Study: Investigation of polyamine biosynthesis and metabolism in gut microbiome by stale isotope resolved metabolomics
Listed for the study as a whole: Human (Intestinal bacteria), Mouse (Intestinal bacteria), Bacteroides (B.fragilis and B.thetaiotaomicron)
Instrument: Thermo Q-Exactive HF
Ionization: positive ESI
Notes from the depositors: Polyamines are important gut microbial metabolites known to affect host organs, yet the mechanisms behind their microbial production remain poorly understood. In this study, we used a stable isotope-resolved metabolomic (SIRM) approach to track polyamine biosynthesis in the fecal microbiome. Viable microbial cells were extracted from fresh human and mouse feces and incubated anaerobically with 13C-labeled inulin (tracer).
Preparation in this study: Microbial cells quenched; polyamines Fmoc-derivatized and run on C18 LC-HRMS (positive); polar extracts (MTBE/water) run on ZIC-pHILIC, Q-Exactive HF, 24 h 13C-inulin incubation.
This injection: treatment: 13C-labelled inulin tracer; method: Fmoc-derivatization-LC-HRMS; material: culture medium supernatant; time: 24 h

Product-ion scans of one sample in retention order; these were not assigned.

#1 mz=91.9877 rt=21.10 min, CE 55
51.024:7  53.039:100  55.019:7  57.936:10  59.931:40  61.929:7  63.008:8  65.039:39  73.066:4  74.048:5  74.097:4  75.045:5  77.039:12  79.997:4  81.034:12  88.005:4  89.002:66  90.001:12

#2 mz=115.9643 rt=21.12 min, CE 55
51.158:83  54.983:97  58.780:96  73.816:100  106.934:99

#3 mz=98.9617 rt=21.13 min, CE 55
51.079:77  51.903:71  51.925:70  51.965:71  54.029:64  54.032:65  72.961:83  73.989:84  74.957:82  83.059:100  85.987:87  87.019:80

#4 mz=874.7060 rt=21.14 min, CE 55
65.107:97  307.553:100  336.696:91

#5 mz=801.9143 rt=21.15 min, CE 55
57.928:71  137.130:95  207.009:89  222.240:96  522.188:100

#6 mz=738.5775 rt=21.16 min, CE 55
74.139:78  76.942:71  85.205:85  138.722:85  147.771:96  164.822:98  477.645:95  499.442:100

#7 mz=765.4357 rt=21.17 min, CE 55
89.905:96  110.976:99  116.922:83  149.955:92  301.145:100  335.240:92  351.268:97

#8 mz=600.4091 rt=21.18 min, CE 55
60.087:95  362.412:97  589.850:91  592.124:100

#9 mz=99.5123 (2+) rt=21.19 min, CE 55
53.532:73  56.384:80  66.026:86  79.133:88  81.051:95  130.115:94  167.290:100  185.688:87

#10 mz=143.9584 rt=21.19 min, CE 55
64.250:92  71.672:92  72.244:100  107.054:98

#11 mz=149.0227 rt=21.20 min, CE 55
50.464:100  136.795:97

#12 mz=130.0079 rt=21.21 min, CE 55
51.595:98  54.126:87  93.310:100

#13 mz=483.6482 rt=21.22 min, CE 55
101.087:82  155.819:78  281.863:78  363.165:94  426.128:81  475.896:100

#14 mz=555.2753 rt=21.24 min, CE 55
52.621:64  70.726:77  79.569:80  90.142:91  93.310:72  99.281:76  159.163:80  192.545:100  304.008:74  399.912:84  432.600:89

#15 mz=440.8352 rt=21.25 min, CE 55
72.912:92  87.077:87  102.067:99  108.876:100  165.014:100

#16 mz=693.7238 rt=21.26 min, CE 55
53.626:84  53.940:69  62.359:77  64.362:84  128.990:100  276.891:93

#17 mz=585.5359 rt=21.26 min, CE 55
53.435:87  74.063:99  80.454:90  124.362:97  148.103:97  184.378:99  396.580:100  535.400:98

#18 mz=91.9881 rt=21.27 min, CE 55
51.024:5  53.039:100  55.019:3  56.966:4  57.936:14  59.931:39  61.029:3  61.929:7  63.008:8  65.039:35  73.066:5  74.048:5  75.045:3  77.039:12  81.034:10  88.005:6  89.002:73  90.001:15

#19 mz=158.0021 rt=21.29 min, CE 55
57.342:81  63.974:68  64.836:93  83.322:100  87.482:69

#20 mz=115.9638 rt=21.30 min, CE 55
55.055:4  57.936:29  59.050:2  59.931:13  60.987:1  62.990:1  70.066:2  73.930:20  74.938:40  75.027:6  75.926:16  78.998:10  81.001:2  91.941:2  92.949:37  93.037:30  93.936:1  93.956:1  97.008:100  110.959:11  111.023:2  115.964:7

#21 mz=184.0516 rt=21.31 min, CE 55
51.941:6  53.039:8  57.071:5  57.936:10  58.943:8  67.936:6  75.946:11  93.956:13  95.050:9  98.961:5  102.948:8  102.957:7  105.034:48  106.037:8  114.948:6  114.956:10  115.964:9  116.972:100  117.980:17  120.959:6  132.959:30  132.967:16  133.959:13  133.974:10  139.988:13  148.962:25  150.977:7  155.973:9

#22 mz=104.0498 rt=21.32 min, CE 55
65.756:86  81.926:100  87.659:88

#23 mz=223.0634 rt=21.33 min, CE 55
53.538:75  65.528:83  66.699:78  78.458:86  83.591:100  89.979:93  145.651:84

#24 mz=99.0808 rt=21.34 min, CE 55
51.763:78  62.976:76  66.554:90  69.909:100  91.400:94

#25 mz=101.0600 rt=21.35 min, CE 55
51.064:92  54.341:87  56.236:95  67.748:92  73.317:100  74.989:95

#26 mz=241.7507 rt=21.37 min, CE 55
53.826:77  57.095:74  58.362:78  66.145:82  67.802:87  83.640:96  121.769:100  167.491:89

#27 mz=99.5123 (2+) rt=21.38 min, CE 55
53.040:3  55.055:16  56.966:3  57.034:5  57.936:19  59.931:1  79.055:22  80.058:1  81.070:100  82.074:9  88.005:7  89.003:2  97.010:7  98.008:3  115.964:6  116.972:6  117.960:2  133.974:1

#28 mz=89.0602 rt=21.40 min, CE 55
56.937:89  59.043:84  59.046:88  61.042:93  64.941:85  65.995:70  69.031:82  80.046:100  85.974:88

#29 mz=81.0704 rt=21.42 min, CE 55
53.630:100  72.668:93

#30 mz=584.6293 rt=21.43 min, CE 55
112.113:84  146.105:89  155.841:100  217.091:86

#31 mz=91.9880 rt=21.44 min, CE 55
53.039:20  55.042:5  56.966:3  57.936:23  59.931:70  60.931:3  61.929:11  65.039:6  74.938:3  76.934:6  77.039:3  77.941:3  79.997:1  81.034:1  86.941:6  88.005:7  89.002:100  90.001:17

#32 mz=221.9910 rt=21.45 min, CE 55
55.935:1  73.047:13  79.022:3  81.001:2  91.058:64  92.057:1  93.037:3  97.008:5  114.073:6  125.002:3  134.981:4  150.976:12  151.024:2  156.987:6  166.971:28  168.987:3  169.034:9  171.002:4  178.971:100  184.981:16  191.000:1  194.966:12  196.981:7  207.031:8  207.998:2  209.011:19  214.986:7  219.997:2

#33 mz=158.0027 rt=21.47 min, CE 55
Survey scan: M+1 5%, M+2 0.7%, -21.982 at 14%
55.935:46  60.987:3  71.930:5  72.938:25  78.998:29  89.940:4  90.948:9  97.008:100  106.992:21  107.951:5  113.964:2  120.023:3  125.003:46  125.961:3  128.951:12  135.945:3  146.962:6  153.955:4

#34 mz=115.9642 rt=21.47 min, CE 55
55.055:14  57.936:7  59.050:7  59.931:3  60.987:2  62.991:4  69.071:3  70.066:2  72.045:2  73.930:5  74.938:27  75.027:41  75.926:4  76.026:1  78.998:7  81.001:3  85.029:1  88.076:4  89.060:1  92.949:10  93.037:100  94.036:4  97.008:42  111.047:2  115.964:5

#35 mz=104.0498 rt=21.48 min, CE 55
59.092:83  76.887:93  81.484:100  84.794:96

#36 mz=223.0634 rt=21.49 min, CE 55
55.936:4  60.973:4  73.047:20  80.064:4  91.058:34  93.037:6  93.070:8  122.130:4  134.980:7  150.976:6  166.971:6  169.035:17  178.971:18  190.886:5  209.011:100  210.012:7  214.986:6

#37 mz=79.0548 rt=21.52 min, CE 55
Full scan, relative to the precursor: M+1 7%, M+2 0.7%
50.016:1  51.024:4  53.039:29  54.043:1  55.019:1  61.011:1  63.998:5  74.938:1  77.039:5  79.055:100

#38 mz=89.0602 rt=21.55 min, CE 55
51.001:69  55.068:67  57.016:73  63.002:69  67.976:90  71.980:100  75.007:91  78.018:80  78.091:88  83.963:76  87.067:81

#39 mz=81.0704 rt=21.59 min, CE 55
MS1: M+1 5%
53.003:2  53.039:15  54.043:1  55.055:2  65.039:3  66.047:3  79.055:70  81.070:100

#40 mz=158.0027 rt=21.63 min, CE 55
54.155:93  60.475:88  61.271:90  67.726:80  76.078:92  82.173:92  83.303:92  92.406:100

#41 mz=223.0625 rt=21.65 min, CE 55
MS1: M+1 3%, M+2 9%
55.935:3  58.066:2  59.983:2  61.011:2  62.990:2  66.907:1  73.047:33  91.058:53  93.037:2  93.070:3  97.006:2  114.948:2  123.038:2  132.959:2  169.035:14  171.014:2  172.013:2  190.999:3  196.975:7  207.032:10  209.011:100  210.012:11  214.986:9

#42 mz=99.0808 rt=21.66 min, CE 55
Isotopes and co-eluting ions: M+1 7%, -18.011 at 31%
53.886:76  89.654:86  89.881:100

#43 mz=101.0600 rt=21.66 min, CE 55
53.425:100  55.125:91

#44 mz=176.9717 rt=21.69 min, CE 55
60.440:71  77.278:90  81.535:78  93.648:100

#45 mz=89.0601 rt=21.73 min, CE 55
60.138:85  85.277:100

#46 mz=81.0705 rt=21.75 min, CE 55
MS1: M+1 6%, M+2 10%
53.003:2  53.039:17  54.035:8  54.043:2  55.055:1  65.039:3  66.047:3  79.055:71  81.070:100

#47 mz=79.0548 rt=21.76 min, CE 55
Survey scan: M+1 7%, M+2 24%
56.237:100  57.700:81  73.927:81  77.307:88

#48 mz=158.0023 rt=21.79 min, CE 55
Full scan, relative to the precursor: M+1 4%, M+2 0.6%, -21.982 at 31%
53.039:6  55.055:4  55.935:64  60.987:5  71.930:7  72.938:52  78.998:72  90.948:5  95.049:9  97.008:100  106.992:22  125.003:7  136.854:5

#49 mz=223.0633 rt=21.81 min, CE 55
60.035:100  80.002:79  81.112:90  165.893:85  205.171:95

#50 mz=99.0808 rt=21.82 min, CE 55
50.659:66  51.140:80  75.165:87  80.498:94  89.924:100

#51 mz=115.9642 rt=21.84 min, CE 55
54.821:71  59.207:74  74.895:100  82.484:98  103.758:82
